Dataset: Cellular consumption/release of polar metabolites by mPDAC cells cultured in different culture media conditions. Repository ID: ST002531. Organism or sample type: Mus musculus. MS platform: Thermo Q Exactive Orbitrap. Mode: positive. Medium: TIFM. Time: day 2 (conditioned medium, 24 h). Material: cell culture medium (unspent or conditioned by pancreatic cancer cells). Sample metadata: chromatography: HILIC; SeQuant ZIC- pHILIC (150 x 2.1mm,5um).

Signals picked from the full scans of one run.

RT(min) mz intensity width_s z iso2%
8.72 154.044 1.0e6 11 - -
8.76 246.109 1.9e7 14 1 1
8.76 106.087 2.2e6 13 - -
8.80 204.099 4.4e6 14 1 -
8.80 235.121 1.6e6 12 - -
9.02 90.055 4.1e6 6 1 -
9.04 258.111 3.8e6 13 1 1
9.14 713.068 1.5e6 13 1 80
9.14 711.071 1.2e6 14 1 -
9.15 124.071 1.5e6 6 - -
9.23 180.108 2.6e6 17 - -
9.25 137.083 1.5e7 8 - -
9.25 130.108 4.0e6 11 - -
9.27 148.118 2.2e7 12 - -
9.29 190.108 2.6e6 14 - -
9.29 83.061 1.3e6 24 - -
9.29 156.070 1.3e6 4 - -
9.31 104.071 9.2e6 13 - -
9.31 156.083 1.4e6 6 - -
9.33 120.066 8.8e7 9 1 -
9.33 124.079 6.0e6 9 - -
9.33 102.055 3.1e6 9 - -
9.33 161.094 2.0e6 9 - -
9.33 115.088 1.4e6 8 - -
9.33 130.159 1.0e6 26 - -
9.35 156.077 2.3e8 9 1 -
9.35 162.097 6.0e7 9 - -
9.35 157.074 2.4e6 9 - -
9.35 110.072 2.2e6 9 - -
9.35 74.060 1.8e6 12 - -
9.37 83.061 1.7e6 17 - -
9.37 178.059 1.5e6 8 - -
9.37 88.076 1.5e6 17 - -
9.37 72.056 1.1e6 4 - -
9.39 122.073 2.1e7 22 1 29
9.39 90.055 7.9e6 4 - -
9.39 86.097 2.3e6 21 - -
9.41 336.088 2.2e6 11 - -
9.41 424.050 2.1e6 7 - -
9.43 261.039 1.6e6 7 - -
9.43 668.644 1.2e6 7 - -
9.45 90.055 2.7e7 5 - -
9.45 266.138 7.1e6 14 - -
9.45 280.093 3.9e6 17 - -
9.45 132.051 2.7e6 21 - -
9.47 258.111 2.3e8 15 1 1
9.47 132.058 1.0e7 6 - -
9.47 72.056 3.2e6 7 - -
9.47 638.051 3.0e6 8 - -
9.47 283.111 1.6e6 11 - -
9.47 341.048 1.6e6 7 - -
9.47 128.709 1.5e6 20 - -
9.47 98.817 1.5e6 9 - -
9.47 82.647 9.6e5 21 - -
9.49 132.081 5.4e7 20 - -
9.49 132.072 5.4e7 9 - -
9.49 132.062 2.0e7 19 - -
9.49 132.070 1.3e7 19 - -
9.49 132.095 1.0e7 11 - -
9.49 362.085 6.0e6 14 - -
9.49 284.107 4.7e6 12 - -
9.49 662.515 2.0e6 7 - -
9.49 221.040 1.7e6 18 - -
9.49 98.002 1.1e6 13 - -
9.49 85.212 1.0e6 7 - -
9.49 78.100 1.0e6 7 - -
9.51 133.080 3.2e8 20 1 -
9.51 424.002 4.4e6 9 - -
9.51 271.363 1.9e6 11 - -
9.51 586.863 1.8e6 15 - -
9.51 287.220 1.8e6 15 - -
9.51 232.649 1.8e6 21 - -
9.51 216.326 1.7e6 20 - -
9.51 197.555 1.7e6 18 - -
9.51 294.450 1.6e6 11 - -
9.51 256.785 1.5e6 11 - -
9.51 93.019 1.3e6 11 - -
9.51 104.427 1.3e6 19 - -
9.51 301.173 1.1e6 12 - -
9.51 90.458 1.0e6 21 - -
9.51 94.340 9.4e5 20 - -
9.53 132.077 7.0e9 20 1 -
9.53 263.147 8.7e7 12 1 -
9.53 389.180 4.7e6 11 - -
9.53 523.460 2.4e6 20 - -
9.53 271.360 2.0e6 8 - -
9.53 264.144 1.8e6 11 - -
9.53 119.329 1.8e6 17 - -
9.53 340.982 1.6e6 9 - -
9.53 188.444 1.6e6 18 - -
9.53 115.978 1.5e6 9 - -
9.53 108.151 1.3e6 19 - -
9.53 74.852 1.3e6 18 - -
9.53 99.431 1.2e6 13 - -
9.53 119.963 1.2e6 21 - -
9.53 94.786 1.1e6 20 - -
9.55 865.315 2.6e6 14 - -
9.55 350.418 2.5e6 15 - -
9.55 168.776 1.9e6 19 - -
9.55 301.951 1.9e6 14 - -
